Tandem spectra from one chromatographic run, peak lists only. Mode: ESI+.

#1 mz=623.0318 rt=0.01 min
[287.9487, 41] [289.9438, 48] [290.9272, 41] [329.9571, 38] [331.9536, 97] [351.9605, 69] [393.9713, 171] [413.9770, 121] [415.9724, 105] [455.9870, 148] [457.9831, 47] [475.9928, 196] [477.9892, 300] [478.9893, 38] [540.0059, 816] [541.0104, 98] [558.0170, 250] [623.0314, 1000].

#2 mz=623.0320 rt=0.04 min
[269.9370, 44] [289.9428, 55] [329.9574, 45] [331.9545, 100] [351.9612, 68] [353.9561, 44] [393.9714, 190] [413.9777, 118] [415.9729, 119] [455.9867, 177] [457.9836, 70] [475.9922, 176] [477.9883, 350] [478.9877, 51] [540.0058, 843] [541.0105, 108] [558.0159, 305] [623.0322, 1000].

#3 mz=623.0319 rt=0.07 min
[287.9486, 49] [289.9440, 66] [290.9269, 38] [331.9543, 92] [351.9605, 76] [393.9703, 186] [413.9779, 122] [415.9721, 110] [455.9882, 161] [457.9832, 60] [475.9942, 192] [477.9897, 346] [478.9879, 51] [540.0063, 903] [541.0079, 124] [558.0163, 270] [559.0173, 43] [623.0320, 1000].

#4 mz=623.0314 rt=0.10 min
[289.9440, 56] [331.9543, 99] [351.9614, 75] [353.9549, 37] [373.9651, 36] [393.9699, 198] [413.9769, 123] [415.9717, 116] [455.9873, 163] [457.9822, 44] [475.9933, 173] [477.9890, 328] [478.9828, 36] [540.0059, 824] [541.0088, 100] [558.0154, 296] [559.0175, 36] [623.0320, 1000].

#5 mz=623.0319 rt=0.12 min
[289.9444, 57] [291.9383, 37] [331.9529, 97] [333.9479, 37] [351.9603, 64] [353.9539, 44] [393.9695, 170] [413.9763, 127] [415.9721, 112] [455.9891, 147] [457.9838, 54] [475.9926, 186] [477.9900, 315] [478.9881, 38] [540.0059, 812] [541.0079, 108] [558.0165, 281] [623.0317, 1000].

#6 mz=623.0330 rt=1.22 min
[289.9423, 36] [291.9383, 38] [331.9545, 79] [351.9604, 59] [353.9542, 39] [393.9704, 146] [395.9664, 46] [413.9751, 94] [415.9700, 99] [455.9859, 107] [457.9831, 42] [475.9919, 171] [477.9899, 268] [478.9848, 33] [540.0051, 798] [541.0068, 100] [558.0173, 274] [623.0323, 1000].

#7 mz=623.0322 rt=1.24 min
[166.0866, 40] [201.1263, 57] [269.9389, 42] [287.9464, 40] [289.9423, 58] [331.9543, 88] [351.9608, 79] [393.9705, 172] [413.9764, 115] [415.9715, 112] [455.9878, 148] [457.9823, 64] [475.9942, 163] [477.9901, 334] [540.0062, 873] [541.0098, 106] [558.0169, 278] [623.0324, 1000].

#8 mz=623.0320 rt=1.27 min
[201.1223, 39] [289.9429, 52] [331.9539, 88] [351.9598, 49] [373.9665, 40] [393.9701, 182] [413.9779, 94] [415.9725, 122] [455.9872, 156] [457.9837, 56] [475.9925, 172] [477.9888, 311] [540.0048, 835] [541.0075, 107] [558.0178, 257] [623.0315, 1000].

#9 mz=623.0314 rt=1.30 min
[201.1229, 47] [289.9420, 48] [331.9547, 88] [351.9599, 73] [353.9562, 40] [373.9655, 39] [393.9705, 167] [413.9751, 102] [415.9725, 99] [455.9884, 145] [457.9830, 51] [475.9935, 192] [477.9893, 328] [540.0059, 802] [541.0107, 106] [558.0178, 272] [559.0201, 44] [623.0320, 1000].

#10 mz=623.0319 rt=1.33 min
[147.0768, 40] [201.1250, 73] [289.9426, 44] [331.9557, 100] [351.9600, 63] [353.9568, 46] [393.9705, 172] [413.9773, 107] [415.9715, 99] [455.9882, 153] [457.9839, 57] [475.9931, 172] [477.9893, 308] [540.0066, 798] [541.0081, 108] [558.0175, 246] [559.0200, 41] [623.0317, 1000].

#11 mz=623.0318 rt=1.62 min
[289.9434, 55] [291.9394, 35] [331.9532, 67] [351.9610, 69] [393.9711, 164] [413.9753, 88] [415.9725, 106] [455.9878, 145] [457.9841, 46] [475.9930, 178] [477.9894, 306] [478.9885, 50] [540.0065, 777] [541.0084, 80] [558.0170, 270] [623.0320, 1000].

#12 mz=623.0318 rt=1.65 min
[269.9388, 37] [289.9445, 41] [290.9270, 36] [331.9543, 85] [351.9604, 73] [353.9566, 39] [393.9704, 172] [413.9757, 105] [415.9728, 100] [455.9867, 125] [457.9868, 40] [475.9934, 179] [477.9890, 279] [478.9893, 36] [540.0052, 839] [541.0073, 100] [558.0170, 262] [623.0317, 1000].

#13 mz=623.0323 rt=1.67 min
[289.9436, 43] [331.9538, 76] [351.9604, 74] [353.9562, 40] [393.9705, 175] [413.9788, 115] [415.9716, 108] [455.9857, 145] [457.9802, 56] [475.9933, 171] [477.9893, 297] [478.9920, 37] [540.0063, 838] [541.0079, 110] [558.0174, 313] [623.0319, 1000].

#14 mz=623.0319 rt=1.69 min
[269.9373, 41] [287.9473, 37] [289.9426, 42] [331.9532, 74] [351.9604, 61] [393.9707, 157] [413.9765, 84] [415.9722, 100] [455.9856, 128] [457.9831, 54] [475.9916, 145] [477.9897, 289] [478.9930, 38] [540.0057, 801] [541.0067, 90] [558.0171, 254] [623.0326, 1000].

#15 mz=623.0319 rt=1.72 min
[269.9362, 35] [289.9439, 50] [311.9460, 36] [331.9560, 75] [351.9584, 71] [393.9706, 150] [413.9774, 119] [415.9730, 95] [455.9885, 155] [457.9832, 58] [475.9939, 176] [477.9886, 278] [540.0058, 820] [541.0092, 96] [558.0159, 269] [559.0161, 38] [623.0319, 1000].

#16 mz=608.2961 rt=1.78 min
[129.1023, 124] [147.0790, 185] [147.1148, 141] [199.0902, 125] [226.1537, 190] [244.1304, 686] [244.1653, 1000] [245.1679, 209] [268.1675, 301] [286.1775, 212] [310.1760, 137] [352.1862, 177] [370.1965, 482] [446.2418, 160] [470.2508, 155] [488.2545, 407] [572.2727, 335] [573.2784, 207].

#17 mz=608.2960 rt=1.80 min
[147.0755, 111] [147.1141, 116] [226.1557, 173] [227.0847, 185] [244.1296, 458] [244.1655, 1000] [245.1681, 132] [286.1761, 121] [301.1226, 150] [352.1894, 116] [370.1974, 373] [446.2455, 218] [470.2475, 194] [488.2549, 322] [489.2612, 146] [572.2709, 192] [573.2759, 126] [590.2920, 106].

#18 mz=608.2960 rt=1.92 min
[70.0666, 114] [146.0642, 147] [147.1078, 139] [226.1546, 123] [227.0875, 339] [230.0821, 122] [244.1297, 552] [244.1652, 1000] [268.1662, 216] [286.1743, 186] [322.1780, 102] [352.1845, 139] [370.1967, 447] [446.2448, 156] [470.2466, 128] [488.2537, 404] [524.2565, 114] [572.2737, 324].

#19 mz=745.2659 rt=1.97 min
[173.1295, 182] [199.0730, 399] [244.1302, 232] [297.0520, 213] [310.1067, 206] [328.1144, 895] [397.1373, 1000] [398.1374, 183] [415.1454, 627] [426.0894, 493] [482.2300, 177] [495.1137, 417] [510.2221, 434] [511.2207, 174] [513.1255, 258] [528.2302, 214] [608.2017, 208] [647.2856, 295].

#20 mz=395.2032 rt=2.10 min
[86.0984, 131] [110.0704, 61] [116.0719, 36] [120.0667, 77] [128.1071, 1000] [129.1065, 90] [130.0499, 42] [136.0797, 40] [162.0767, 52] [164.1067, 62] [194.1173, 40] [212.1304, 48] [213.1245, 63] [229.1568, 35] [230.1378, 176] [233.1481, 53] [275.1616, 128] [311.1595, 54].

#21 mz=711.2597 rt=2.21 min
[139.0864, 116] [167.0813, 295] [199.1090, 124] [227.1039, 285] [229.1183, 138] [296.1246, 580] [321.1564, 286] [344.1823, 555] [345.1856, 109] [349.1507, 209] [413.2037, 1000] [414.2062, 194] [450.1977, 104] [478.1941, 296] [485.2362, 157] [595.2722, 296] [613.2824, 243] [711.2612, 141].

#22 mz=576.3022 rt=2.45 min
[110.0719, 82] [155.0924, 91] [213.1234, 79] [217.1198, 479] [235.1195, 161] [245.1285, 84] [266.1255, 217] [314.1716, 1000] [315.1717, 163] [331.1616, 92] [363.1784, 276] [419.7210, 134] [428.2140, 152] [484.7359, 171] [485.2377, 93] [500.2363, 75] [573.3146, 111] [576.2989, 109].

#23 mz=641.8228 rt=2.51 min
[215.1390, 82] [217.1193, 356] [235.1201, 67] [244.1310, 58] [244.1662, 103] [269.1077, 195] [314.1718, 1000] [315.1736, 183] [363.1786, 131] [380.1719, 175] [380.6729, 60] [397.1660, 154] [428.6977, 51] [471.2434, 58] [485.2398, 98] [485.7413, 53] [573.3132, 92] [641.8231, 136].

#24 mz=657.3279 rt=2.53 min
[185.0934, 81] [217.1190, 298] [235.0931, 70] [235.1183, 56] [314.1717, 1000] [315.1731, 207] [332.1461, 528] [333.1489, 86] [335.6572, 73] [363.1777, 88] [440.7262, 61] [485.2361, 225] [486.2394, 60] [573.3141, 74] [597.3073, 125] [597.8087, 101] [639.3196, 63] [657.3289, 69].

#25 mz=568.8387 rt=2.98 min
[70.0665, 73] [86.0975, 23] [129.1030, 61] [133.0613, 58] [198.1250, 29] [213.0876, 124] [226.1192, 186] [230.1141, 1000] [231.1169, 117] [243.1384, 25] [329.1832, 23] [339.2039, 130] [340.2053, 23] [440.2509, 29] [468.2454, 229] [469.2488, 56] [553.3348, 30] [567.3151, 24].

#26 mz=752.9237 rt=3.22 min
[215.1397, 1000] [216.1419, 129] [226.1192, 168] [229.1558, 146] [316.1877, 136] [340.1622, 307] [344.1826, 91] [425.2501, 104] [453.2458, 337] [522.2663, 80] [537.3030, 91] [540.2776, 84] [635.3511, 159] [636.3444, 139] [638.3515, 284] [639.3542, 91] [653.3627, 441] [654.3638, 170].

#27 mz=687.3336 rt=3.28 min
[70.0665, 83] [110.0718, 81] [167.0816, 64] [183.1489, 96] [212.1030, 156] [213.1226, 58] [217.0815, 187] [229.1553, 1000] [230.1590, 131] [244.1305, 190] [245.1290, 62] [288.1202, 98] [440.2516, 225] [534.2184, 136] [587.8171, 165] [588.3192, 124] [647.3030, 60] [685.3709, 76].

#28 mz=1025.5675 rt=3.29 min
[245.1151, 62] [342.1812, 97] [355.1623, 44] [373.1726, 50] [455.2654, 127] [472.2913, 48] [583.3234, 366] [584.3248, 136] [653.4031, 84] [654.4027, 46] [682.3923, 93] [781.4615, 396] [782.4633, 195] [783.4655, 50] [827.4299, 1000] [828.4329, 477] [829.4344, 134] [1025.5669, 528].

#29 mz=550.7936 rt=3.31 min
[70.0664, 126] [133.0618, 66] [136.0759, 249] [155.0822, 143] [183.1493, 177] [213.0874, 133] [217.1341, 151] [230.1141, 1000] [231.1160, 113] [235.1442, 199] [245.1283, 135] [252.1348, 125] [263.1397, 112] [337.2241, 413] [338.2265, 82] [365.2191, 270] [366.2221, 64] [399.2034, 87].

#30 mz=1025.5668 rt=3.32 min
[245.1154, 75] [342.1820, 126] [355.1615, 50] [455.2651, 160] [486.2696, 54] [555.3308, 50] [583.3235, 394] [584.3261, 137] [653.4051, 78] [654.4017, 53] [682.3911, 184] [683.3947, 84] [781.4606, 372] [782.4633, 171] [827.4299, 1000] [828.4324, 479] [829.4344, 140] [1025.5669, 573].

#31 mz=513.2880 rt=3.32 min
[70.0664, 155] [120.0815, 136] [171.1495, 327] [195.1135, 81] [199.1452, 83] [209.0916, 57] [217.1337, 122] [227.1031, 95] [229.1559, 86] [245.1148, 1000] [246.1183, 113] [342.1820, 277] [358.2124, 112] [427.2712, 132] [455.2660, 298] [456.2686, 117] [472.2926, 146] [486.2708, 74].

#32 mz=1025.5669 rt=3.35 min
[229.1554, 55] [245.1151, 87] [342.1832, 98] [455.2660, 179] [472.2932, 45] [486.2701, 51] [583.3228, 365] [584.3266, 147] [653.4030, 72] [654.4001, 44] [682.3914, 147] [781.4600, 394] [782.4651, 169] [783.4625, 57] [827.4292, 1000] [828.4335, 494] [829.4348, 146] [1025.5671, 563].

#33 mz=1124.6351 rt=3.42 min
[342.1820, 106] [344.1816, 111] [454.2286, 48] [455.2646, 144] [472.2411, 100] [472.2918, 47] [555.3299, 49] [583.3235, 421] [584.3253, 151] [653.4026, 91] [682.3926, 64] [781.4610, 510] [782.4633, 221] [783.4628, 58] [926.4988, 1000] [927.5006, 533] [928.5032, 164] [1124.6355, 589].

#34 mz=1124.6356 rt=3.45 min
[244.1292, 48] [342.1806, 118] [344.1815, 135] [454.2282, 51] [455.2661, 135] [472.2410, 95] [583.3246, 429] [584.3264, 156] [594.3258, 71] [653.4021, 81] [682.3925, 61] [781.4614, 511] [782.4632, 255] [783.4651, 57] [926.4978, 1000] [927.5012, 513] [928.5034, 163] [1124.6366, 556].

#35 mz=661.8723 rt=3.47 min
[70.0668, 77] [86.0981, 66] [169.1353, 55] [197.1290, 61] [199.1067, 59] [229.1560, 111] [245.1138, 1000] [246.1173, 134] [297.1924, 45] [298.1760, 86] [342.1823, 109] [355.1638, 51] [397.2455, 182] [455.2644, 74] [496.3145, 185] [497.3176, 52] [583.3234, 229] [584.3289, 63].

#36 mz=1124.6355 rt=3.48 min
[342.1841, 77] [344.1819, 94] [455.2654, 124] [472.2399, 84] [555.3306, 62] [583.3232, 415] [584.3247, 117] [653.4061, 76] [654.4022, 49] [682.3920, 84] [781.4594, 499] [782.4634, 216] [783.4697, 54] [827.4338, 51] [926.4983, 1000] [927.5024, 485] [928.5031, 167] [1124.6383, 521].

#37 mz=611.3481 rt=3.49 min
[70.0663, 135] [174.0669, 306] [197.1301, 208] [201.1220, 81] [217.1341, 80] [229.1535, 83] [230.1135, 106] [245.1137, 1000] [246.1171, 133] [259.1556, 481] [287.1521, 404] [296.1977, 193] [342.1815, 190] [395.2664, 104] [427.2712, 79] [455.2650, 130] [583.3250, 206] [584.3286, 87].

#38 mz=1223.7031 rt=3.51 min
[342.1812, 107] [344.1811, 123] [455.2680, 114] [472.2419, 95] [583.3239, 456] [584.3263, 166] [682.3949, 110] [752.4719, 182] [827.4286, 136] [880.5292, 560] [881.5313, 294] [882.5303, 91] [926.4990, 1000] [927.5006, 488] [928.5065, 162] [1025.5684, 120] [1221.6877, 103] [1223.7020, 659].

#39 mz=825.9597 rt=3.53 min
[199.1085, 99] [227.1033, 260] [230.1142, 215] [244.1310, 90] [296.1972, 132] [331.1624, 129] [344.1822, 1000] [345.1855, 179] [395.2650, 127] [455.2657, 107] [583.3237, 401] [584.3284, 151] [608.3404, 95] [626.3513, 173] [707.4095, 205] [708.4106, 117] [725.4194, 454] [726.4238, 210].

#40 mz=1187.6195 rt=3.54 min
[245.1148, 85] [342.1823, 119] [373.1725, 139] [455.2652, 192] [456.2718, 71] [472.2902, 64] [583.3251, 682] [584.3267, 316] [585.3278, 64] [779.4341, 103] [781.4614, 83] [827.4295, 1000] [828.4324, 457] [829.4376, 79] [907.4959, 146] [908.4956, 83] [1025.5662, 86] [1151.5955, 64].

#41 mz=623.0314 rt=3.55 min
[70.0661, 35] [229.1552, 89] [287.9497, 36] [289.9423, 48] [331.9550, 96] [351.9595, 78] [353.9575, 43] [393.9699, 158] [413.9765, 107] [415.9719, 120] [455.9876, 172] [457.9811, 54] [475.9936, 166] [477.9890, 258] [540.0065, 776] [541.0073, 112] [558.0173, 288] [623.0311, 1000].

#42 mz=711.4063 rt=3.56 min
[199.1079, 178] [227.1037, 380] [229.1185, 99] [229.1545, 56] [247.1310, 60] [298.1758, 132] [326.1715, 52] [342.1801, 89] [344.1820, 1000] [345.1844, 161] [397.2442, 208] [455.2657, 124] [472.2934, 47] [496.3130, 269] [497.3187, 70] [555.3301, 48] [583.3247, 295] [584.3270, 100].

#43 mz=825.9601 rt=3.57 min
[197.1299, 125] [199.1099, 137] [227.1037, 271] [229.1561, 187] [230.1140, 318] [244.1299, 331] [245.1130, 315] [296.1988, 146] [331.1605, 152] [344.1819, 1000] [395.2662, 130] [455.2633, 163] [583.3232, 435] [584.3281, 148] [626.3533, 181] [707.4119, 285] [725.4207, 382] [726.4193, 136].

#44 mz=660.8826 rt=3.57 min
[169.1340, 166] [197.1280, 263] [199.1079, 217] [227.1031, 478] [229.1178, 141] [245.1190, 87] [247.1292, 102] [296.1977, 337] [342.1836, 131] [344.1819, 1000] [345.1866, 176] [367.2722, 86] [395.2659, 154] [427.2706, 78] [455.2648, 175] [492.3179, 80] [583.3238, 322] [584.3288, 133].

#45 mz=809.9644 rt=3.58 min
[195.1133, 20] [197.1304, 23] [200.1410, 40] [215.1389, 23] [228.1348, 29] [229.1531, 21] [245.1161, 31] [263.1394, 206] [264.1424, 29] [308.1968, 22] [360.1921, 1000] [361.1961, 223] [362.1963, 37] [459.2603, 42] [537.3008, 22] [620.3447, 20] [638.3522, 52] [639.3561, 20].

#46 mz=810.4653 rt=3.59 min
[200.1398, 51] [228.1351, 42] [229.1560, 40] [244.1291, 21] [245.1145, 44] [263.1392, 270] [264.1425, 49] [308.1956, 38] [360.1925, 1000] [361.1952, 222] [362.1979, 43] [409.2480, 21] [459.2620, 31] [537.3030, 17] [583.3253, 19] [620.3376, 22] [638.3493, 64] [639.3504, 22].

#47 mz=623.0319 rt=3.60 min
[70.0656, 36] [229.1545, 51] [287.9482, 39] [289.9429, 40] [290.9282, 41] [331.9537, 67] [351.9595, 61] [393.9703, 157] [413.9771, 107] [415.9714, 108] [455.9886, 139] [457.9840, 49] [475.9932, 155] [477.9886, 264] [540.0056, 757] [541.0079, 84] [558.0164, 257] [623.0317, 1000].

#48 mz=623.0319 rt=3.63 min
[287.9478, 35] [289.9457, 52] [331.9541, 83] [351.9601, 70] [373.9643, 40] [393.9711, 165] [395.9686, 46] [413.9768, 101] [415.9728, 114] [455.9866, 151] [457.9837, 59] [475.9934, 179] [477.9901, 301] [540.0056, 814] [541.0098, 98] [558.0162, 274] [623.0317, 1000].

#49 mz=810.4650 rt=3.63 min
[183.1487, 53] [200.1391, 53] [215.1388, 61] [229.1543, 73] [230.1130, 179] [231.1172, 34] [244.1297, 61] [245.1142, 121] [263.1377, 217] [264.1436, 41] [326.2073, 36] [360.1917, 1000] [361.1961, 166] [409.2466, 32] [459.2602, 55] [537.3018, 33] [583.3248, 37] [638.3524, 69].

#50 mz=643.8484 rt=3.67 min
[70.0667, 93] [86.0979, 100] [120.0829, 77] [199.1084, 252] [227.1026, 444] [229.1200, 131] [241.1543, 84] [247.1290, 87] [326.1733, 90] [342.1819, 287] [344.1823, 1000] [345.1847, 179] [427.2696, 108] [455.2674, 267] [472.2914, 124] [555.3275, 74] [583.3238, 552] [584.3269, 201].

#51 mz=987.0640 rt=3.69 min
[229.1591, 82] [244.1343, 63] [245.1137, 1000] [246.1175, 124] [314.1873, 56] [326.2132, 64] [342.1820, 97] [344.1831, 82] [355.1634, 60] [356.1725, 55] [455.2694, 93] [472.2931, 55] [551.2520, 56] [583.3225, 312] [584.3277, 119] [751.4385, 83] [827.4277, 253] [828.4295, 151].

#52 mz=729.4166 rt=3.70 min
[70.0675, 99] [199.1088, 236] [200.1400, 668] [227.1028, 406] [228.1342, 220] [229.1187, 171] [342.1820, 272] [344.1819, 1000] [345.1875, 231] [455.2658, 323] [467.2754, 118] [472.2933, 132] [555.3257, 108] [583.3239, 759] [584.3269, 274] [620.3433, 103] [638.3513, 214] [682.3914, 112].

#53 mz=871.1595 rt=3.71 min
[226.1191, 77] [227.1027, 274] [245.1159, 87] [340.1630, 107] [342.1820, 88] [344.1829, 1000] [345.1863, 150] [453.2443, 141] [455.2649, 97] [472.2885, 77] [537.3013, 73] [583.3251, 459] [584.3256, 120] [635.3556, 98] [636.3410, 83] [638.3498, 133] [653.3619, 286] [654.3635, 133].

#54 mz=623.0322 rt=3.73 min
[229.1558, 37] [287.9498, 37] [289.9436, 43] [331.9535, 69] [351.9601, 73] [353.9555, 46] [393.9708, 176] [413.9773, 122] [415.9723, 115] [455.9878, 120] [457.9844, 40] [475.9948, 164] [477.9901, 288] [540.0059, 758] [541.0084, 102] [558.0159, 258] [559.0137, 42] [623.0314, 1000].

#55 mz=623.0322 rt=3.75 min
[125.9917, 37] [269.9371, 37] [289.9464, 43] [291.9395, 41] [331.9554, 82] [351.9615, 71] [393.9708, 171] [413.9776, 125] [415.9737, 121] [455.9876, 176] [457.9829, 37] [475.9942, 204] [477.9895, 329] [478.9886, 45] [540.0065, 822] [541.0093, 92] [558.0177, 285] [623.0323, 1000].

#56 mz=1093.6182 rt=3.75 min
[227.1034, 193] [229.1194, 61] [344.1827, 1000] [345.1855, 202] [454.2262, 49] [455.2646, 63] [472.2419, 95] [583.3229, 211] [584.3264, 65] [585.3222, 50] [638.3472, 47] [865.4843, 52] [866.4651, 57] [926.5000, 486] [927.5024, 257] [928.5037, 73] [1025.5680, 53] [1032.6086, 83].

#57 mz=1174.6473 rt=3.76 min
[227.1050, 124] [229.1163, 58] [245.1159, 82] [344.1807, 1000] [345.1863, 265] [455.2591, 62] [472.2429, 88] [583.3250, 261] [584.3274, 185] [585.3211, 66] [638.3456, 69] [800.4803, 58] [926.4946, 642] [927.5005, 405] [928.5059, 81] [991.4953, 66] [1025.5651, 75] [1032.6088, 60].

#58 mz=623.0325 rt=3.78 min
[289.9424, 57] [311.9464, 38] [331.9549, 98] [351.9618, 70] [353.9561, 35] [393.9718, 160] [395.9655, 47] [413.9774, 99] [415.9739, 88] [455.9874, 161] [457.9839, 47] [475.9937, 201] [477.9903, 324] [478.9882, 40] [540.0068, 820] [541.0101, 108] [558.0161, 256] [623.0316, 1000].

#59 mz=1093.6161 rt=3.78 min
[227.1013, 210] [229.1148, 63] [245.1131, 80] [342.1811, 92] [344.1823, 1000] [345.1856, 278] [383.2337, 59] [455.2645, 77] [472.2695, 59] [583.3254, 316] [584.3279, 96] [638.3539, 59] [682.3949, 60] [866.4728, 73] [926.4989, 390] [927.5016, 222] [1032.6182, 98] [1033.6176, 66].

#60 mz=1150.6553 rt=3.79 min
[225.1590, 136] [245.1138, 104] [342.1789, 183] [344.1833, 339] [454.2230, 101] [455.2668, 236] [472.2393, 130] [472.2905, 91] [555.3322, 97] [583.3220, 1000] [584.3284, 317] [585.3337, 123] [807.4744, 224] [808.4769, 121] [909.4766, 89] [926.4986, 853] [927.5052, 413] [1150.6581, 181].

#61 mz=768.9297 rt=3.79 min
[116.0708, 78] [183.1491, 74] [211.1426, 72] [227.1015, 74] [229.1553, 143] [245.1149, 1000] [246.1163, 120] [310.2080, 64] [342.1802, 80] [344.1801, 108] [427.2766, 70] [455.2730, 95] [486.2745, 81] [583.3240, 296] [584.3237, 89] [611.3546, 139] [682.4107, 88] [710.4232, 146].

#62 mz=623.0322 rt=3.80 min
[269.9361, 43] [287.9490, 36] [289.9423, 56] [331.9525, 104] [351.9601, 70] [393.9681, 192] [413.9773, 123] [415.9716, 116] [455.9850, 140] [457.9831, 53] [475.9929, 197] [477.9886, 352] [478.9856, 45] [540.0055, 780] [541.0074, 106] [558.0154, 304] [623.0319, 1000].

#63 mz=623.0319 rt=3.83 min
[183.1496, 181] [211.1455, 139] [273.1348, 372] [289.9447, 62] [301.1314, 229] [331.9535, 94] [351.9608, 75] [393.9703, 169] [398.1830, 68] [413.9764, 123] [415.9740, 126] [455.9880, 146] [475.9947, 196] [477.9901, 335] [540.0061, 798] [541.0106, 116] [558.0156, 320] [623.0316, 1000].

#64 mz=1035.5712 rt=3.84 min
[229.1554, 101] [245.1129, 1000] [246.1211, 183] [344.1820, 147] [373.1706, 221] [409.2444, 166] [455.2683, 119] [555.3266, 122] [583.3243, 399] [584.3279, 219] [638.3495, 271] [648.3098, 138] [827.4331, 507] [828.4319, 423] [848.4502, 122] [849.4528, 146] [1032.6067, 267] [1033.6016, 143].

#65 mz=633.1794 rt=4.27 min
[518.1396, 45] [531.1580, 50] [546.1287, 37] [571.1662, 61] [574.1656, 73] [588.1885, 48] [590.1556, 84] [591.1678, 137] [592.1639, 46] [603.6725, 66] [604.1684, 67] [604.6793, 64] [624.6801, 71] [625.1843, 45] [630.1588, 63] [631.1716, 37] [633.1800, 1000].

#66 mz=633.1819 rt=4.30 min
[480.2069, 41] [518.1398, 45] [531.1484, 39] [573.1602, 39] [590.1646, 84] [591.1680, 91] [592.1708, 87] [595.1632, 39] [603.6735, 106] [604.1763, 97] [604.6814, 90] [624.1866, 138] [624.6755, 127] [630.1793, 54] [631.1649, 52] [633.1807, 1000].

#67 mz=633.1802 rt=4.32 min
[500.1285, 59] [518.1393, 133] [532.1511, 46] [559.1406, 44] [573.1511, 91] [574.1652, 80] [588.1739, 61] [590.1610, 97] [591.1719, 165] [592.1648, 54] [603.6730, 169] [604.1766, 142] [604.6767, 68] [619.1703, 74] [624.1774, 165] [624.6761, 91] [630.1614, 74] [633.1785, 1000].

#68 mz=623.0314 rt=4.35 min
[289.9442, 58] [291.9383, 44] [331.9536, 110] [351.9592, 67] [353.9572, 48] [393.9699, 221] [413.9750, 110] [415.9719, 99] [455.9876, 141] [457.9799, 50] [475.9932, 172] [477.9891, 312] [478.9873, 44] [540.0061, 836] [541.0090, 100] [558.0154, 297] [559.0245, 43] [623.0319, 1000].

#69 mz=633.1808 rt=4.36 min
[97.0682, 38] [375.2204, 43] [462.2072, 71] [498.1404, 44] [518.1482, 42] [573.1640, 48] [574.1772, 43] [588.1741, 54] [590.1563, 80] [591.1708, 118] [603.6718, 43] [604.1746, 76] [604.6751, 68] [619.1659, 43] [624.1699, 68] [624.6722, 92] [631.1645, 42] [633.1781, 1000].

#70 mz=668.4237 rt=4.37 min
[310.2753, 1000] [311.2788, 198] [365.2570, 21] [632.1764, 25] [634.3959, 24] [668.4235, 208].

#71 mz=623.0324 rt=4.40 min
[289.9438, 58] [290.9275, 43] [331.9539, 79] [351.9596, 72] [353.9552, 46] [373.9634, 40] [393.9717, 198] [413.9784, 110] [415.9727, 103] [455.9868, 156] [457.9830, 48] [475.9936, 193] [477.9891, 331] [478.9871, 43] [540.0069, 895] [541.0054, 100] [558.0175, 285] [623.0329, 1000].

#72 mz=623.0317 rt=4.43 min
[269.9376, 37] [287.9462, 37] [289.9439, 48] [331.9539, 97] [351.9612, 88] [353.9568, 39] [393.9708, 184] [413.9765, 116] [415.9724, 135] [455.9875, 151] [457.9833, 54] [475.9933, 191] [477.9895, 325] [540.0052, 886] [541.0075, 99] [558.0165, 313] [559.0201, 38] [623.0322, 1000].

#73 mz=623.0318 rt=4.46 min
[287.9487, 41] [289.9409, 55] [331.9516, 111] [333.9475, 41] [351.9582, 88] [353.9540, 57] [393.9717, 171] [413.9769, 126] [415.9739, 112] [455.9880, 172] [457.9820, 59] [475.9930, 222] [477.9892, 346] [478.9924, 40] [540.0052, 940] [541.0101, 105] [558.0164, 305] [623.0328, 1000].

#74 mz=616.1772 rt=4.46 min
[498.1459, 16] [499.1533, 7] [543.1459, 11] [555.1655, 25] [556.1647, 10] [557.1639, 343] [558.1669, 133] [559.1667, 31] [614.1832, 65] [616.1776, 1000].

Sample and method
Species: Escherichia coli
Mass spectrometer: impact HD
Extract: methanol-water (4:1)
Strain: BL21
Project: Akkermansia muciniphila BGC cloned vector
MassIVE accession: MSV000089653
